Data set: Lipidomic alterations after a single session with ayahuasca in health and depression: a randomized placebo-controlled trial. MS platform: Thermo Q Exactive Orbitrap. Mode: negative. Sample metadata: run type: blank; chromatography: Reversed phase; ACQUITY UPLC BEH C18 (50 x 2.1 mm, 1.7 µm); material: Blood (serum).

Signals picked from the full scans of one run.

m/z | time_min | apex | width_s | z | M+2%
145.0870 | 3.75 | 8.1e4 | 4 | - | -
172.9502 | 3.75 | 5.5e4 | 8 | - | -
127.9965 | 3.76 | 7.2e4 | 16 | - | -
272.9229 | 3.76 | 5.4e4 | 10 | - | -
494.8280 | 3.76 | 5.2e4 | 8 | - | -
221.8003 | 3.77 | 7.4e4 | 27 | - | -
229.1443 | 3.77 | 6.3e4 | 14 | - | -
259.1554 | 3.77 | 5.8e4 | 18 | - | -
223.0281 | 3.77 | 5.1e4 | 21 | - | -
159.0149 | 3.78 | 5.8e4 | 14 | - | -
281.9740 | 3.78 | 5.7e4 | 4 | - | -
418.9680 | 3.78 | 5.4e4 | 9 | - | -
470.2616 | 3.78 | 5.2e4 | 18 | - | -
424.8562 | 3.81 | 1.1e5 | 69 | - | -
214.9687 | 3.81 | 5.1e4 | 7 | - | -
215.1651 | 3.82 | 5.9e4 | 35 | - | -
375.1660 | 3.82 | 5.4e4 | 11 | - | -
393.9043 | 3.83 | 1.9e5 | 169 | - | -
125.9001 | 3.83 | 1.5e5 | 8 | - | -
141.0627 | 3.83 | 1.0e5 | 10 | - | -
123.0564 | 3.83 | 7.1e4 | 26 | - | -
232.0614 | 3.83 | 5.9e4 | 15 | - | -
229.1077 | 3.83 | 5.8e4 | 9 | - | -
251.1484 | 3.83 | 5.4e4 | 13 | - | -
140.9727 | 3.85 | 1.2e5 | 10 | - | -
319.0339 | 3.85 | 6.8e4 | 4 | - | -
371.1701 | 3.85 | 5.8e4 | 14 | - | -
294.9426 | 3.86 | 6.5e4 | 4 | - | -
418.9130 | 3.86 | 6.0e4 | 23 | - | -
310.9566 | 3.86 | 5.6e4 | 16 | - | -
257.1031 | 3.86 | 5.6e4 | 6 | - | -
493.3386 | 3.87 | 6.8e4 | 10 | - | -
279.9181 | 3.88 | 9.6e4 | 10 | - | -
172.1061 | 3.88 | 8.0e4 | 7 | - | -
169.0170 | 3.88 | 6.5e4 | 30 | - | -
239.0956 | 3.88 | 5.6e4 | 7 | - | -
396.8765 | 3.88 | 5.3e4 | 19 | - | -
125.9001 | 3.90 | 1.4e5 | 7 | - | -
426.8529 | 3.90 | 6.6e4 | 17 | - | -
171.0664 | 3.90 | 6.1e4 | 13 | - | -
